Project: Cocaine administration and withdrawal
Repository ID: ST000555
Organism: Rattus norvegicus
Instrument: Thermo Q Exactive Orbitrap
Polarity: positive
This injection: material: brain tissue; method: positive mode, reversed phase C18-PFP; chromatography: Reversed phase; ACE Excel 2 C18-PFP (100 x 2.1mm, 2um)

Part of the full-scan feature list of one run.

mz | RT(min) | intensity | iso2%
168.3 | 4.93 | 3.5e4 | -
365.0 | 4.93 | 3.1e4 | -
886.0 | 4.93 | 3.1e4 | -
407.1 | 4.93 | 2.8e4 | -
292.2 | 4.93 | 2.5e4 | -
576.2 | 4.93 | 2.3e4 | -
387.0 | 4.93 | 2.3e4 | -
978.6 | 4.93 | 2.3e4 | -
509.4 | 4.93 | 2.2e4 | -
447.3 | 4.93 | 2.2e4 | -
343.6 | 4.93 | 2.2e4 | -
383.2 | 4.93 | 2.2e4 | -
253.1 | 4.94 | 9.2e4 | -
376.9 | 4.94 | 8.3e4 | -
262.9 | 4.94 | 7.1e4 | -
408.5 | 4.94 | 5.3e4 | -
296.2 | 4.94 | 4.0e4 | -
508.3 | 4.94 | 3.2e4 | -
391.0 | 4.94 | 3.1e4 | -
365.3 | 4.94 | 3.0e4 | -
373.3 | 4.94 | 3.0e4 | -
294.8 | 4.94 | 2.9e4 | -
345.3 | 4.94 | 2.8e4 | -
410.7 | 4.94 | 2.5e4 | -
270.1 | 4.94 | 4.0e4 | -
939.4 | 4.94 | 2.9e4 | -
867.9 | 4.94 | 2.4e4 | -
389.7 | 4.94 | 2.2e4 | -
445.3 | 4.95 | 2.2e4 | -
983.9 | 4.96 | 7.8e4 | -
505.6 | 4.96 | 6.5e4 | -
475.5 | 4.96 | 2.6e4 | -
511.4 | 4.96 | 2.6e4 | -
113.2 | 4.97 | 2.8e4 | -
828.0 | 4.97 | 2.8e4 | -
268.1 | 4.97 | 5.0e4 | -
294.1 | 4.97 | 4.6e4 | -
500.3 | 4.97 | 2.6e4 | -
925.3 | 4.98 | 3.2e4 | -
506.5 | 4.98 | 2.2e4 | -
467.2 | 4.99 | 6.0e4 | -
94.5 | 4.99 | 2.9e4 | -
498.2 | 5.00 | 7.8e4 | -
343.3 | 5.00 | 3.5e4 | -
452.1 | 5.00 | 2.9e4 | -
399.4 | 5.00 | 2.3e4 | -
250.0 | 5.01 | 4.3e4 | -
202.0 | 5.01 | 3.7e4 | -
200.1 | 5.01 | 3.3e4 | -
269.1 | 5.03 | 4.2e4 | -
232.1 | 5.03 | 3.1e4 | -
264.1 | 5.03 | 2.9e4 | -
389.3 | 5.03 | 2.8e4 | -
189.1 | 5.03 | 2.3e4 | -
907.2 | 5.03 | 2.2e4 | -
86.6 | 5.03 | 4.6e4 | -
282.6 | 5.03 | 3.2e4 | -
215.1 | 5.03 | 3.2e4 | -
221.2 | 5.03 | 2.6e4 | -
258.0 | 5.04 | 5.8e4 | -
241.2 | 5.04 | 3.2e4 | -
337.2 | 5.04 | 3.0e4 | -
254.2 | 5.04 | 2.6e4 | -
281.2 | 5.04 | 2.2e4 | -
300.1 | 5.05 | 1.1e5 | -
484.0 | 5.05 | 5.6e4 | -
305.3 | 5.05 | 3.2e4 | -
152.2 | 5.05 | 2.3e4 | -
315.1 | 5.05 | 2.3e4 | -
489.3 | 5.06 | 3.4e4 | -
271.2 | 5.06 | 8.0e4 | -
248.0 | 5.06 | 7.0e4 | -
446.8 | 5.06 | 5.0e4 | 30
598.7 | 5.06 | 4.3e4 | -
231.1 | 5.06 | 3.7e4 | -
239.2 | 5.07 | 7.7e4 | -
563.5 | 5.07 | 4.4e4 | -
558.3 | 5.07 | 4.1e4 | -
233.2 | 5.07 | 3.4e4 | -
533.4 | 5.07 | 3.3e4 | -
528.3 | 5.07 | 2.9e4 | -
360.4 | 5.07 | 2.5e4 | -
373.2 | 5.08 | 4.8e4 | -
391.3 | 5.08 | 4.5e4 | -
357.2 | 5.08 | 4.2e4 | -
393.2 | 5.08 | 2.9e4 | -
292.8 | 5.08 | 2.8e4 | -
339.2 | 5.08 | 6.5e4 | -
251.1 | 5.08 | 6.4e4 | -
391.2 | 5.08 | 6.3e4 | -
299.2 | 5.08 | 5.5e4 | -
325.3 | 5.08 | 3.6e4 | -
353.3 | 5.08 | 3.3e4 | -
564.4 | 5.08 | 3.1e4 | -
390.3 | 5.08 | 2.7e4 | -
484.4 | 5.08 | 2.5e4 | -
483.1 | 5.08 | 2.3e4 | -
267.2 | 5.09 | 5.1e4 | -
334.1 | 5.09 | 4.2e4 | -
130.2 | 5.09 | 2.5e4 | -
519.1 | 5.09 | 2.4e4 | -
195.9 | 5.10 | 1.0e5 | -
164.3 | 5.10 | 5.8e4 | -
525.3 | 5.10 | 5.1e4 | -
453.8 | 5.10 | 3.9e4 | -
459.4 | 5.10 | 3.2e4 | -
358.3 | 5.10 | 2.8e4 | -
394.5 | 5.10 | 2.5e4 | -
545.5 | 5.11 | 7.8e4 | 20
262.1 | 5.11 | 6.8e4 | -
523.2 | 5.11 | 5.1e4 | -
384.1 | 5.11 | 3.9e4 | -
503.1 | 5.11 | 3.4e4 | -
520.8 | 5.11 | 3.1e4 | -
426.3 | 5.11 | 2.8e4 | -
385.1 | 5.11 | 2.7e4 | -
133.2 | 5.11 | 2.5e4 | -
347.2 | 5.12 | 8.9e4 | -
539.5 | 5.12 | 6.1e4 | -
327.2 | 5.12 | 3.6e4 | -
194.2 | 5.12 | 3.2e4 | -
569.5 | 5.12 | 3.2e4 | -
665.4 | 5.12 | 2.3e4 | -
296.1 | 5.12 | 5.1e4 | -
512.0 | 5.12 | 3.9e4 | -
412.1 | 5.12 | 3.2e4 | -
282.1 | 5.12 | 2.8e4 | -
538.2 | 5.12 | 2.5e4 | -
283.2 | 5.13 | 1.0e5 | -
228.3 | 5.13 | 4.4e4 | -
417.3 | 5.13 | 2.7e4 | -
229.2 | 5.14 | 8.8e4 | -
244.1 | 5.14 | 8.8e4 | -
245.2 | 5.14 | 5.0e4 | -
216.2 | 5.14 | 4.4e4 | -
277.2 | 5.14 | 4.2e4 | -
616.3 | 5.14 | 3.3e4 | -
586.4 | 5.14 | 2.3e4 | -
621.5 | 5.15 | 4.4e4 | -
223.2 | 5.15 | 4.1e4 | -
465.7 | 5.15 | 2.6e4 | -
225.2 | 5.15 | 6.1e4 | -
265.2 | 5.15 | 5.4e4 | -
243.1 | 5.15 | 4.9e4 | -
259.2 | 5.15 | 3.8e4 | -
428.3 | 5.15 | 3.1e4 | -
328.3 | 5.15 | 2.5e4 | -
359.3 | 5.16 | 9.3e4 | -
167.1 | 5.16 | 8.4e4 | -
236.2 | 5.16 | 5.4e4 | -
595.4 | 5.16 | 5.0e4 | -
575.4 | 5.16 | 4.4e4 | -
590.0 | 5.16 | 4.1e4 | -
455.3 | 5.16 | 3.8e4 | -
242.2 | 5.16 | 3.3e4 | -
603.3 | 5.16 | 3.1e4 | -
241.2 | 5.16 | 2.4e4 | -
537.0 | 5.16 | 2.2e4 | -
647.1 | 5.17 | 6.7e4 | -
344.1 | 5.17 | 4.4e4 | -
103.2 | 5.17 | 4.1e4 | -
669.2 | 5.17 | 4.0e4 | -
456.1 | 5.17 | 3.8e4 | -
322.3 | 5.17 | 3.4e4 | -
598.2 | 5.17 | 3.3e4 | -
670.2 | 5.17 | 3.2e4 | -
376.2 | 5.17 | 3.2e4 | -
376.9 | 5.17 | 2.6e4 | -
489.7 | 5.17 | 2.5e4 | -
574.2 | 5.17 | 4.6e4 | -
200.1 | 5.17 | 4.2e4 | -
471.3 | 5.17 | 3.5e4 | -
162.1 | 5.17 | 2.8e4 | -
321.1 | 5.17 | 2.5e4 | -
424.4 | 5.17 | 2.2e4 | -
579.4 | 5.17 | 2.2e4 | -
157.2 | 5.17 | 2.2e4 | -
466.3 | 5.18 | 6.6e4 | -
320.1 | 5.18 | 4.1e4 | -
235.2 | 5.19 | 1.0e5 | -
297.2 | 5.19 | 4.9e4 | -
626.3 | 5.19 | 2.3e4 | -
617.3 | 5.19 | 2.2e4 | -
200.9 | 5.19 | 9.2e4 | -
642.2 | 5.19 | 8.3e4 | 23
611.5 | 5.19 | 5.4e4 | -
679.5 | 5.19 | 4.1e4 | -
674.4 | 5.19 | 2.7e4 | -
647.6 | 5.19 | 2.4e4 | -
535.8 | 5.19 | 2.2e4 | -
136.2 | 5.19 | 2.1e4 | -
533.8 | 5.20 | 7.0e4 | -
341.3 | 5.20 | 3.7e4 | -
441.0 | 5.20 | 3.6e4 | -
431.3 | 5.20 | 2.5e4 | -
222.2 | 5.20 | 2.2e4 | -
281.2 | 5.21 | 6.0e4 | -
249.2 | 5.21 | 3.4e4 | -
193.1 | 5.21 | 3.3e4 | -
457.3 | 5.21 | 2.7e4 | -
409.2 | 5.21 | 2.2e4 | -
298.1 | 5.22 | 5.5e4 | -
219.2 | 5.22 | 3.8e4 | -
603.3 | 5.22 | 3.0e4 | -
303.2 | 5.22 | 2.7e4 | -
623.4 | 5.22 | 2.5e4 | -
488.2 | 5.22 | 2.2e4 | -
198.1 | 5.22 | 1.1e5 | -
105.1 | 5.22 | 8.3e4 | -
365.3 | 5.22 | 5.0e4 | -
191.2 | 5.22 | 4.5e4 | -
282.5 | 5.22 | 4.2e4 | -
595.3 | 5.22 | 4.1e4 | -
230.1 | 5.22 | 3.8e4 | -
160.3 | 5.22 | 3.7e4 | -
596.4 | 5.22 | 2.9e4 | -
486.1 | 5.22 | 2.3e4 | -
314.2 | 5.23 | 9.7e4 | 24
319.3 | 5.23 | 5.3e4 | -
590.0 | 5.23 | 4.6e4 | -
213.1 | 5.23 | 3.3e4 | -
274.1 | 5.23 | 3.0e4 | -
275.1 | 5.23 | 2.9e4 | -
256.2 | 5.23 | 2.8e4 | -
599.2 | 5.23 | 2.1e4 | -
332.1 | 5.24 | 7.9e4 | -
86.6 | 5.24 | 6.4e4 | -
270.3 | 5.24 | 4.4e4 | -
276.1 | 5.24 | 3.8e4 | -
399.2 | 5.24 | 2.2e4 | -
268.2 | 5.25 | 7.0e4 | -
737.5 | 5.25 | 3.8e4 | -
423.2 | 5.25 | 3.2e4 | -
445.3 | 5.25 | 7.0e4 | -
429.3 | 5.25 | 6.2e4 | -
451.0 | 5.25 | 5.2e4 | -
450.1 | 5.25 | 4.9e4 | -
388.1 | 5.25 | 4.5e4 | -
446.3 | 5.25 | 3.7e4 | -
492.1 | 5.25 | 3.2e4 | -
367.3 | 5.25 | 3.0e4 | -
406.3 | 5.25 | 2.8e4 | -
294.5 | 5.25 | 2.6e4 | -
463.3 | 5.26 | 9.5e4 | -
388.8 | 5.26 | 7.1e4 | -
389.7 | 5.26 | 6.2e4 | -
425.3 | 5.26 | 4.9e4 | -
329.3 | 5.26 | 4.6e4 | -
392.2 | 5.26 | 4.4e4 | -
144.5 | 5.26 | 4.3e4 | -
422.1 | 5.26 | 3.4e4 | -
421.2 | 5.26 | 3.1e4 | -
465.3 | 5.26 | 3.0e4 | -
480.3 | 5.26 | 2.7e4 | -
476.1 | 5.26 | 2.6e4 | -
582.1 | 5.26 | 2.1e4 | -
420.1 | 5.27 | 5.3e4 | -
646.3 | 5.27 | 5.6e4 | -
651.3 | 5.27 | 3.4e4 | -
578.7 | 5.27 | 2.9e4 | -
149.1 | 5.27 | 2.3e4 | -
280.2 | 5.28 | 7.2e4 | -
337.9 | 5.28 | 6.8e4 | -
299.3 | 5.28 | 4.3e4 | -
205.2 | 5.28 | 3.9e4 | -
617.9 | 5.28 | 2.7e4 | -
413.3 | 5.28 | 2.2e4 | -
538.2 | 5.29 | 5.8e4 | -
274.1 | 5.29 | 3.9e4 | -
271.3 | 5.29 | 3.9e4 | -
543.4 | 5.29 | 3.0e4 | -
387.3 | 5.29 | 2.7e4 | -
399.2 | 5.29 | 4.6e4 | -
595.0 | 5.29 | 2.2e4 | -
619.6 | 5.30 | 2.8e4 | -
529.4 | 5.30 | 2.4e4 | -
235.2 | 5.30 | 2.2e4 | -
345.3 | 5.31 | 4.0e4 | -
523.7 | 5.31 | 3.8e4 | -
358.2 | 5.31 | 3.8e4 | -
192.2 | 5.31 | 3.1e4 | -
663.8 | 5.31 | 2.5e4 | -
167.1 | 5.32 | 8.2e4 | -
340.2 | 5.32 | 7.0e4 | -
402.3 | 5.32 | 3.7e4 | -
103.2 | 5.32 | 3.6e4 | -
239.2 | 5.32 | 3.6e4 | -
227.2 | 5.32 | 3.2e4 | -
621.5 | 5.32 | 3.1e4 | -
346.2 | 5.32 | 2.7e4 | -
162.1 | 5.32 | 2.6e4 | -
285.2 | 5.32 | 2.5e4 | -
203.1 | 5.32 | 4.9e4 | -
282.6 | 5.32 | 4.6e4 | -
269.1 | 5.32 | 4.0e4 | -
665.6 | 5.32 | 4.0e4 | -
310.2 | 5.32 | 3.6e4 | -
308.2 | 5.32 | 3.0e4 | -
441.2 | 5.32 | 2.7e4 | -
241.2 | 5.32 | 2.6e4 | -
352.2 | 5.32 | 2.6e4 | -
243.2 | 5.32 | 2.4e4 | -
395.3 | 5.32 | 2.4e4 | -
853.7 | 5.32 | 2.4e4 | -
786.3 | 5.32 | 2.4e4 | -
371.3 | 5.33 | 5.4e4 | -
273.1 | 5.33 | 4.9e4 | -
607.4 | 5.33 | 3.1e4 | -
485.3 | 5.33 | 2.3e4 | -
615.4 | 5.33 | 2.2e4 | -
608.4 | 5.34 | 6.1e4 | -
718.2 | 5.34 | 4.8e4 | -
257.0 | 5.34 | 4.8e4 | -
668.2 | 5.34 | 4.2e4 | -
640.1 | 5.34 | 3.6e4 | -
667.1 | 5.34 | 3.4e4 | -
652.7 | 5.34 | 2.7e4 | -
258.2 | 5.34 | 2.3e4 | -
550.7 | 5.35 | 1.1e5 | -
252.2 | 5.35 | 5.0e4 | -
484.4 | 5.35 | 3.2e4 | -
260.2 | 5.35 | 2.7e4 | -
577.3 | 5.35 | 2.6e4 | -
419.3 | 5.35 | 2.4e4 | -
695.5 | 5.35 | 2.2e4 | -
293.2 | 5.35 | 4.0e4 | -
401.4 | 5.35 | 3.9e4 | -
445.5 | 5.35 | 3.4e4 | -
464.9 | 5.35 | 2.7e4 | -
304.1 | 5.36 | 1.0e5 | -
295.3 | 5.36 | 6.3e4 | -
309.2 | 5.36 | 6.1e4 | -
305.2 | 5.36 | 4.0e4 | -
287.1 | 5.36 | 3.7e4 | -
317.2 | 5.36 | 3.5e4 | -
613.6 | 5.36 | 3.4e4 | -
357.2 | 5.36 | 3.4e4 | -
662.4 | 5.36 | 3.2e4 | -
554.4 | 5.36 | 2.8e4 | -
581.5 | 5.36 | 2.6e4 | -
462.3 | 5.36 | 2.4e4 | -
622.5 | 5.36 | 2.2e4 | -
405.4 | 5.37 | 6.7e4 | -
361.2 | 5.37 | 5.5e4 | -
356.3 | 5.37 | 4.7e4 | -
312.2 | 5.37 | 4.5e4 | -
532.3 | 5.37 | 4.2e4 | -
400.2 | 5.37 | 4.0e4 | -
488.2 | 5.37 | 3.6e4 | -
576.2 | 5.37 | 3.3e4 | -
489.4 | 5.37 | 2.8e4 | -
591.2 | 5.37 | 2.7e4 | -
626.3 | 5.37 | 2.3e4 | -
671.5 | 5.37 | 2.3e4 | -
599.5 | 5.37 | 2.3e4 | -
664.3 | 5.37 | 2.1e4 | -
444.2 | 5.37 | 5.6e4 | -
542.4 | 5.37 | 5.1e4 | -
638.2 | 5.37 | 3.4e4 | -
164.3 | 5.37 | 3.3e4 | -
623.7 | 5.37 | 2.3e4 | -
500.2 | 5.38 | 7.4e4 | -
491.4 | 5.38 | 3.4e4 | -
672.5 | 5.38 | 2.7e4 | -
460.3 | 5.38 | 2.4e4 | -
583.3 | 5.38 | 2.2e4 | -
524.1 | 5.38 | 2.2e4 | -
254.1 | 5.39 | 1.1e5 | -
244.2 | 5.39 | 8.8e4 | -
534.4 | 5.39 | 8.3e4 | -
245.2 | 5.39 | 8.1e4 | -
522.1 | 5.39 | 6.0e4 | -
228.4 | 5.39 | 5.7e4 | -
501.3 | 5.39 | 5.0e4 | -
471.4 | 5.39 | 4.8e4 | -
464.3 | 5.39 | 4.7e4 | -
532.5 | 5.39 | 3.5e4 | -
470.0 | 5.39 | 3.3e4 | -
549.9 | 5.39 | 3.2e4 | -
517.4 | 5.39 | 3.1e4 | -
496.4 | 5.39 | 3.0e4 | -
675.6 | 5.39 | 2.3e4 | -
237.2 | 5.39 | 9.3e4 | -
255.0 | 5.39 | 8.4e4 | -
497.3 | 5.39 | 8.2e4 | -
289.2 | 5.39 | 5.8e4 | -
537.4 | 5.39 | 4.5e4 | -
439.4 | 5.39 | 3.8e4 | -
531.4 | 5.39 | 3.3e4 | -
514.3 | 5.39 | 2.9e4 | -
567.2 | 5.39 | 2.7e4 | -
560.1 | 5.39 | 2.3e4 | -
907.7 | 5.39 | 2.2e4 | -
315.3 | 5.40 | 3.1e4 | -
598.2 | 5.40 | 2.2e4 | -
689.4 | 5.41 | 8.7e4 | -
299.4 | 5.41 | 3.8e4 | -
541.6 | 5.41 | 2.7e4 | -
258.0 | 5.41 | 2.4e4 | -
519.4 | 5.41 | 2.3e4 | -
